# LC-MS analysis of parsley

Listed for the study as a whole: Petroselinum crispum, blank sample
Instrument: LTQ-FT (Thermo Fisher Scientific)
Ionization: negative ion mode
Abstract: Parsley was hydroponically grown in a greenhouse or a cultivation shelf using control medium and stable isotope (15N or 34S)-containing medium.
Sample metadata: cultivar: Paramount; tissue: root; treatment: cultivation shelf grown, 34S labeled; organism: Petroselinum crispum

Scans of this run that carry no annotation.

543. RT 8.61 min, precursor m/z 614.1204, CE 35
m/z|Intensity
216.0124|27
270.9345|13
422.7499|14
431.0691|14
435.0649|54
467.9536|30
523.3290|31
539.8248|29
568.0734|61
569.8708|100

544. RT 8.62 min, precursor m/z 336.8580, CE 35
m/z|Intensity
147.0767|15
190.9506|71
207.1574|7
251.9758|4
263.0121|11
291.0400|39
292.9029|100
309.0346|3
309.7517|3
318.9670|3
322.2170|4

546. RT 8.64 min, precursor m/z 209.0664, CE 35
m/z|Intensity
146.8748|5
163.0061|100
164.9743|8
181.1149|11
191.0144|3

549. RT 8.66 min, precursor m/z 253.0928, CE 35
m/z|Intensity
207.0482|100

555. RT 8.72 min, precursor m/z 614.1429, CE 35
m/z|Intensity
467.9023|79
469.8655|20
523.4776|85
524.9246|35
526.6315|36
550.0209|35
551.8037|33
558.9187|23
569.1418|25
570.7321|81
588.7545|35
591.5023|54
596.1373|100
598.2022|24

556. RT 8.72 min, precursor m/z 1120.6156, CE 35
m/z|Intensity
1043.1831|100
1114.0413|93

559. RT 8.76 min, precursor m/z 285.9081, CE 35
m/z|Intensity
239.9991|100
241.9504|4

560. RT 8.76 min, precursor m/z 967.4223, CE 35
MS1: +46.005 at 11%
m/z|Intensity
899.9464|100

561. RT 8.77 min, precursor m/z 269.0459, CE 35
m/z|Intensity
149.1083|2
151.0654|2
178.8787|3
183.1913|3
189.1023|4
198.0289|2
205.1084|3
223.0279|100
224.9688|31
226.9624|3
250.9582|11

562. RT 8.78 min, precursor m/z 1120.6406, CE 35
m/z|Intensity
1014.4209|93
1061.9734|100

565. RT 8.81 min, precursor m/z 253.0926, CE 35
m/z|Intensity
207.0234|100
208.8561|4

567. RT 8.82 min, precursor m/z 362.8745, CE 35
m/z|Intensity
230.8348|3
279.1594|3
288.8432|2
316.6566|12
317.3098|6
344.8692|100
348.0920|3
354.1380|3
